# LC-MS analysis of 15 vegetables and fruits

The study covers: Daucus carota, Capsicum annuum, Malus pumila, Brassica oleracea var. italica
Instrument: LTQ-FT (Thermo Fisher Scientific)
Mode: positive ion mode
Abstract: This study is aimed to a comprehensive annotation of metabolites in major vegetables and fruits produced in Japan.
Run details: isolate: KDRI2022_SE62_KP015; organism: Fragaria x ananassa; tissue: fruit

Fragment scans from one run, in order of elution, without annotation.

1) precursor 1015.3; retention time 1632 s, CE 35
367.1|20
409.4|64
535.1|28
623.7|67
713.8|88
727.2|60
777.8|50
828.8|22
834.2|45
942.9|100
997.4|36

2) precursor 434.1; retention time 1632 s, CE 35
162.0|14
179.0|84
287.1|3
305.1|57
308.1|100
359.2|13
416.3|8

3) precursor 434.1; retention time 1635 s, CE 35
162.0|13
179.0|82
287.1|3
305.0|66
308.1|100
359.1|11
416.2|7

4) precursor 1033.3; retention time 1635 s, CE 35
868.6|10
876.3|43
896.5|12
969.5|100
1015.4|89

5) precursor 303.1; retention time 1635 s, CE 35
126.9|42
195.0|8
223.0|6
239.0|13
255.1|4
257.0|60
267.0|9
285.0|100

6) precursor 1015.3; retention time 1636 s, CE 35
461.4|45
652.8|14
727.1|35
776.8|54
836.0|74
865.1|50
867.6|68
907.7|21
941.9|51
949.3|97
955.8|80
997.1|100

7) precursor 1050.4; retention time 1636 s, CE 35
475.3|37
756.3|41
892.6|16
966.3|100

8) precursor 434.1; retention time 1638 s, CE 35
162.0|14
178.9|84
305.0|58
308.1|100
359.1|12
416.1|6

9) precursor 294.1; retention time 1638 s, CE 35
99.8|7
130.9|30
145.9|100
248.0|19
249.1|4
276.0|34

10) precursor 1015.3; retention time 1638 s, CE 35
283.2|7
577.3|42
630.9|27
651.2|9
682.4|19
691.2|13
712.4|9
818.5|23
828.9|100
865.0|8
876.4|62
884.2|46
941.8|18
997.0|36

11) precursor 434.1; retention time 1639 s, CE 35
161.9|15
179.0|99
180.0|19
287.1|3
305.0|67
306.1|24
308.1|100
309.2|43
359.1|11
360.2|8
416.1|4
417.2|4

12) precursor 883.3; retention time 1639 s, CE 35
286.5|9
451.0|13
519.3|12
589.0|11
601.2|30
651.1|18
696.0|28
744.9|14
778.3|25
797.4|8
800.9|30
820.0|30
840.7|100
865.2|47

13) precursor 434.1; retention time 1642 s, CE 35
161.9|13
179.0|86
180.0|15
305.0|66
306.0|23
308.1|100
309.1|39
359.1|12
360.2|7
416.1|5
417.1|3

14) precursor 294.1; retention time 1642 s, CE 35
99.9|8
130.9|31
146.0|100
229.9|4
248.0|17
249.0|4
276.0|36

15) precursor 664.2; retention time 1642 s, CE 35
346.2|16
421.1|34
460.1|17
475.2|10
517.3|13
535.1|100
620.9|33
631.1|10
632.8|9
646.3|18
648.4|15
651.6|34
652.3|55
655.0|11

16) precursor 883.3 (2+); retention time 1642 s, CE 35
433.1|32
456.4|69
457.2|38
481.9|33
498.3|31
532.2|37
558.3|28
586.2|34
588.9|40
619.3|88
692.1|53
731.4|30
816.2|62
865.2|100

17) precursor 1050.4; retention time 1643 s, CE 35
468.3|40
570.3|14
696.2|18
701.5|30
813.5|100
1050.0|9

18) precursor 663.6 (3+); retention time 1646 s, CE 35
421.2|16
535.2|36
620.7|39
624.9|13
630.9|22
632.8|16
646.3|23
647.8|14
648.6|14
652.0|100
838.1|50
887.6|25
893.6|15
930.8|18

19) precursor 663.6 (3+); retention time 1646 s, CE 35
346.2|12
421.1|18
460.2|19
535.1|74
620.8|25
630.9|14
645.8|13
648.2|18
652.0|100
654.4|18
838.0|42
884.5|16
887.4|13
930.6|19

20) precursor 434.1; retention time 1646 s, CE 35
161.9|12
179.0|82
180.0|11
305.0|67
306.1|15
308.1|100
309.1|24
359.1|11
360.2|3
416.2|5

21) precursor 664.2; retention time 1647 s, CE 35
346.1|16
421.1|26
460.2|17
535.3|100
614.9|16
620.6|31
621.3|20
630.9|24
633.0|19
646.1|18
648.9|16
651.9|92
652.8|23
654.4|15

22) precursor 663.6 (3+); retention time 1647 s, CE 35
421.1|30
460.1|18
535.1|100
620.8|42
630.9|16
646.2|21
648.2|16
651.8|98
652.5|46
654.4|18
837.9|18
838.6|33
887.8|26
930.6|16

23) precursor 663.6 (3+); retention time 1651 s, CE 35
421.2|20
460.2|20
535.2|100
621.0|42
625.3|13
630.9|22
646.2|26
648.2|15
651.6|48
652.3|76
838.2|39
839.0|12
887.7|17
930.7|21

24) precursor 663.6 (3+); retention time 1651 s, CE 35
535.3|30
619.2|13
620.9|30
630.8|13
633.0|11
646.2|21
648.2|13
649.4|12
651.9|100
829.3|15
838.1|51
887.6|26
930.5|14
945.7|13

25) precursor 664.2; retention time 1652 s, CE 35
421.1|19
460.2|14
535.2|95
596.0|12
620.9|28
621.6|12
630.8|10
631.6|12
646.1|21
648.0|15
648.8|14
652.0|100
652.8|15
654.5|13

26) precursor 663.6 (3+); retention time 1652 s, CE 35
421.0|22
460.2|16
535.1|100
620.9|49
630.7|14
646.1|24
648.0|16
651.8|75
652.5|33
654.4|13
837.8|22
838.6|32
887.6|15
930.7|13

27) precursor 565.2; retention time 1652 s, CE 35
186.0|39
267.2|10
279.2|19
297.1|82
315.2|39
379.3|8
390.2|5
396.8|6
400.2|57
418.2|100
436.2|25
529.2|20
533.3|6
547.2|54

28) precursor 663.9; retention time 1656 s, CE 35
421.2|19
460.0|13
535.1|79
615.4|13
620.9|57
625.2|14
630.8|24
631.7|11
632.9|14
642.6|13
646.2|16
648.1|23
651.8|100
652.5|58

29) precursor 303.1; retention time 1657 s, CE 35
126.9|25
195.0|5
223.1|4
239.0|8
255.1|3
257.1|40
267.0|8
285.1|100

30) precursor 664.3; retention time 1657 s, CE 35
421.1|18
517.2|12
535.1|97
601.7|13
621.1|43
630.8|18
632.8|16
646.2|40
647.9|19
648.8|25
649.7|15
651.7|72
652.4|100
654.6|26

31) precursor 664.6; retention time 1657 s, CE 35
421.1|18
460.1|15
517.3|12
535.1|100
621.2|48
625.1|15
626.9|12
631.0|16
646.2|23
648.5|19
649.3|15
652.0|81
652.6|72
654.6|15

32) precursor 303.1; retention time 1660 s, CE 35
126.9|26
195.0|5
223.0|5
239.1|8
257.0|43
267.0|8
285.0|100

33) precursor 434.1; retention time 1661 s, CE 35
161.9|13
179.0|78
305.0|64
308.1|100
359.2|15
416.2|4

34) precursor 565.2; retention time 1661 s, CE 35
186.0|43
267.1|9
279.2|27
297.1|82
315.1|38
366.3|5
379.2|9
390.2|6
400.2|66
418.2|100
436.3|20
529.2|23
533.3|4
547.2|52

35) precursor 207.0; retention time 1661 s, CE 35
132.9|8
145.0|6
151.0|16
160.9|26
178.9|5
188.8|100

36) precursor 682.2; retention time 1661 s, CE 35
421.1|11
517.3|4
535.2|10
553.2|10
664.2|100

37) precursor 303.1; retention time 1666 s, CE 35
127.0|28
194.9|5
223.0|4
239.1|8
255.1|3
257.1|36
267.1|8
285.0|100

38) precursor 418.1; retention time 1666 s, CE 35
123.9|100
240.9|3
256.1|52
259.0|5
285.9|17

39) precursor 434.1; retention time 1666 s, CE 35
161.9|13
179.0|86
287.2|5
305.1|65
308.1|100
359.2|16
416.1|6

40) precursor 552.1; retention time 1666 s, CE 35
245.1|4
320.2|10
331.1|7
348.0|100
423.1|85
534.3|14

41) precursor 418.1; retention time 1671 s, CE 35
123.9|100
256.0|52
258.9|4
285.9|19

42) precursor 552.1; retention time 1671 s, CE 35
245.1|5
320.1|12
331.1|6
348.0|100
423.0|83
534.2|14

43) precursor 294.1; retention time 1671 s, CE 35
99.9|9
130.9|32
145.9|100
248.0|12
276.0|40

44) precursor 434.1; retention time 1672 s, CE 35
161.9|15
179.0|76
287.1|3
305.1|60
308.1|100
359.1|16
416.3|4

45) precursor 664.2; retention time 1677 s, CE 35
346.0|11
421.1|27
442.1|3
460.1|14
475.1|5
517.2|10
535.1|100
589.3|7
646.2|8
652.0|7

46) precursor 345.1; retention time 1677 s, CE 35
152.9|100
170.9|5
327.2|38

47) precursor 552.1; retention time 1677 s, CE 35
245.0|5
320.1|12
331.1|6
348.1|100
423.1|89
534.2|12

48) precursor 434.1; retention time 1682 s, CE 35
143.9|3
161.9|15
163.0|4
178.9|92
180.0|21
229.0|3
287.1|3
305.0|68
306.0|34
308.1|100
309.2|50
359.1|11
360.2|9
417.0|3

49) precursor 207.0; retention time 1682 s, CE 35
88.9|3
133.0|6
144.9|5
151.0|14
160.9|29
179.1|4
188.8|100

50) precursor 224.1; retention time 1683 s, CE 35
206.8|100

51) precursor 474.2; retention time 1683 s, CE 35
149.9|14
167.9|13
456.2|100

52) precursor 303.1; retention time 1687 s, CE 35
126.9|19
195.0|4
239.1|6
257.0|26
267.0|9
285.0|100

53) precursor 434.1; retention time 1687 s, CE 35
161.9|12
179.0|81
180.0|8
287.2|3
305.0|71
306.0|9
308.1|100
309.1|16
359.1|13
360.2|3
416.1|3

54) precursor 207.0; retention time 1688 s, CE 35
88.9|3
133.0|8
144.9|5
151.0|15
160.8|26
178.9|5
188.8|100

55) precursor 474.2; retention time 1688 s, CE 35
150.0|12
167.9|13
456.1|100

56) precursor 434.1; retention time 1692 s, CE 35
162.0|13
179.0|82
287.1|4
305.0|65
308.1|100
359.1|15
416.3|3

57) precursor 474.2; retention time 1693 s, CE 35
149.9|13
168.0|14
456.1|100

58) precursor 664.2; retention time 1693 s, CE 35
346.1|8
421.1|21
460.1|15
475.2|4
517.1|7
535.1|100
589.1|6
646.1|6

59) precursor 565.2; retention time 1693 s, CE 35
186.0|40
267.1|8
279.1|20
297.2|68
315.1|37
379.3|11
390.1|5
400.2|62
418.2|100
419.1|6
436.2|26
529.3|18
533.2|6
547.2|64

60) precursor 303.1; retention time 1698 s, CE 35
126.9|19
195.0|4
223.0|3
239.1|7
257.0|30
267.0|9
285.0|100

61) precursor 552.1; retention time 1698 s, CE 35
245.1|5
320.1|12
331.1|7
348.0|100
423.1|79
534.2|16

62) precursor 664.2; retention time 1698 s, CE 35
346.1|10
421.1|24
460.0|15
475.1|5
517.2|9
535.1|100
589.2|8
646.1|6

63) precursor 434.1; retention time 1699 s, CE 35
162.0|9
178.9|63
305.1|45
308.0|100
359.1|10
416.1|6

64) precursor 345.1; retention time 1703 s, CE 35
152.9|100
171.0|5
327.1|39

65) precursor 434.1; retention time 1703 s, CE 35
161.9|10
179.0|60
271.1|3
305.0|39
308.1|100
359.1|12
416.2|4

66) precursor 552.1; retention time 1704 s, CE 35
245.1|6
320.1|11
331.1|6
348.0|100
423.0|85
534.2|14

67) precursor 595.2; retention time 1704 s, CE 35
271.1|58
433.1|100

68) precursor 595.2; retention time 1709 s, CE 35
271.1|55
433.1|100

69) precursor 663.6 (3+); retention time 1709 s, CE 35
577.5|41
620.9|47
624.9|8
646.1|9
647.8|17
648.7|10
652.0|100
828.9|8
836.3|14
837.8|25
838.6|15
887.3|13
888.1|10
930.7|9

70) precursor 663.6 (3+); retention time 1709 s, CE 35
577.4|29
621.0|54
630.9|8
648.0|13
649.0|8
652.1|100
654.5|9
779.0|8
836.3|12
838.1|27
838.9|12
887.6|18
893.5|8
931.1|8

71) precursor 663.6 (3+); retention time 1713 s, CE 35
577.3|25
620.9|41
624.9|11
630.9|10
647.8|10
648.4|11
651.9|100
654.3|11
836.5|11
837.7|26
838.4|11
839.0|9
887.5|9
931.1|12

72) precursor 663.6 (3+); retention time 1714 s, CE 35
577.5|51
621.0|52
630.7|9
646.1|14
651.8|100
652.4|49
654.6|9
836.2|26
837.7|29
838.5|32
884.7|10
887.7|18
888.6|11
930.6|22

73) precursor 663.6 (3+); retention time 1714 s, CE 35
577.4|61
620.7|43
621.4|22
646.2|19
651.8|100
652.6|70
836.2|28
837.4|19
838.2|41
839.1|19
887.4|17
888.1|16
930.6|17
931.5|20

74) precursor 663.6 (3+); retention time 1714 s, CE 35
577.3|21
578.1|27
621.0|53
646.0|14
648.6|17
651.9|100
652.7|49
836.4|14
837.6|16
838.5|31
839.6|12
887.7|15
930.7|19
931.7|12

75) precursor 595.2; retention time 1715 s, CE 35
271.1|54
433.1|100

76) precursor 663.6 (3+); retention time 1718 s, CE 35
577.5|36
620.9|36
624.8|11
638.6|10
645.6|11
646.4|12
648.0|17
652.0|100
654.6|11
836.3|14
838.1|28
887.7|19
893.5|8
930.7|10

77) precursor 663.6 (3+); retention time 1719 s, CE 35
577.3|34
578.1|25
621.0|60
631.0|21
648.1|25
649.3|15
651.8|100
652.5|33
836.3|22
837.7|25
838.6|24
887.6|14
888.5|16
931.3|16

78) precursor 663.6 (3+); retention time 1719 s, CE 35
577.5|54
621.0|62
625.2|13
646.1|18
647.6|19
648.7|20
651.8|100
652.5|62
654.6|13
836.3|19
838.2|30
839.0|24
887.6|22
931.2|15

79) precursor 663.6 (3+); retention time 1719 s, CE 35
577.6|41
621.1|53
622.0|14
631.0|12
646.2|12
649.3|12
651.7|32
652.4|100
836.1|16
837.8|21
838.7|22
839.7|15
887.7|17
931.0|14

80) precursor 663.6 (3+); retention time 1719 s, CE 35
577.8|32
621.3|38
622.1|12
633.4|12
638.6|11
646.5|12
648.2|18
652.0|22
652.7|100
655.2|10
838.6|45
840.1|14
893.9|11
931.3|12

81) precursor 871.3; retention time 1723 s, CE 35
411.2|81
427.1|56
428.3|46
580.0|67
581.1|65
664.6|75
699.2|63
700.2|91
717.3|100
718.1|91
741.4|55
850.5|66
852.3|43
853.2|43

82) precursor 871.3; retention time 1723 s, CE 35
335.8|14
368.3|14
411.0|12
473.3|20
540.2|100
582.3|41
607.0|27
699.1|17
720.0|29
742.5|26
743.6|19
779.3|21
841.9|45
854.1|17

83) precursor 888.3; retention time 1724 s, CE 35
456.8|28
512.4|16
534.7|12
554.0|14
706.5|31
737.1|13
738.1|18
738.8|34
743.2|65
758.5|40
759.4|20
792.3|15
852.9|100
871.0|48

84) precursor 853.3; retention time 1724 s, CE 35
275.4|30
396.6|18
427.1|26
457.1|47
558.9|49
588.7|100
720.6|22
721.5|19
730.1|18
755.8|32
779.1|48
798.4|44
815.9|35
836.1|21

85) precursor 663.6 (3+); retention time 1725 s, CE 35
535.1|15
577.4|23
578.3|17
620.7|33
621.4|21
646.5|16
648.7|12
652.0|100
652.7|48
654.2|12
751.4|12
838.3|33
839.2|21
894.1|16

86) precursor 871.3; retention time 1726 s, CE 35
427.3|21
457.2|35
577.5|28
580.3|22
581.1|35
581.9|68
626.4|25
663.8|39
717.4|59
729.7|25
739.6|20
741.4|40
852.3|100
853.3|31

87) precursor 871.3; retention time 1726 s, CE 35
308.1|16
368.5|30
420.5|34
465.1|81
529.9|29
540.3|100
623.2|19
702.2|18
707.2|22
740.5|28
829.0|50
853.1|19
854.2|63
857.1|73

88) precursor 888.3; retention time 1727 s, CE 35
427.0|20
455.4|17
580.1|9
599.0|20
639.9|39
731.4|12
737.0|19
738.2|13
758.3|10
766.3|10
789.2|42
849.3|16
852.8|15
871.1|100

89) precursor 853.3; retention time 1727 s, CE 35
294.8|16
427.0|17
456.7|100
587.9|15
589.0|57
673.0|15
684.3|29
708.4|25
713.2|33
721.4|15
797.1|46
798.7|24
836.8|71
838.6|36

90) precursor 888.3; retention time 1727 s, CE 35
427.1|20
577.2|44
581.2|30
601.4|38
652.4|52
672.8|33
718.2|100
722.1|19
744.2|21
757.2|41
760.3|36
806.8|20
869.2|21
871.3|30

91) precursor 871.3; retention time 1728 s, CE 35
264.8|31
317.5|61
410.9|53
519.9|60
579.4|69
581.2|40
582.0|47
594.3|78
741.4|61
759.9|33
795.3|100
805.3|44
852.9|60
856.4|76
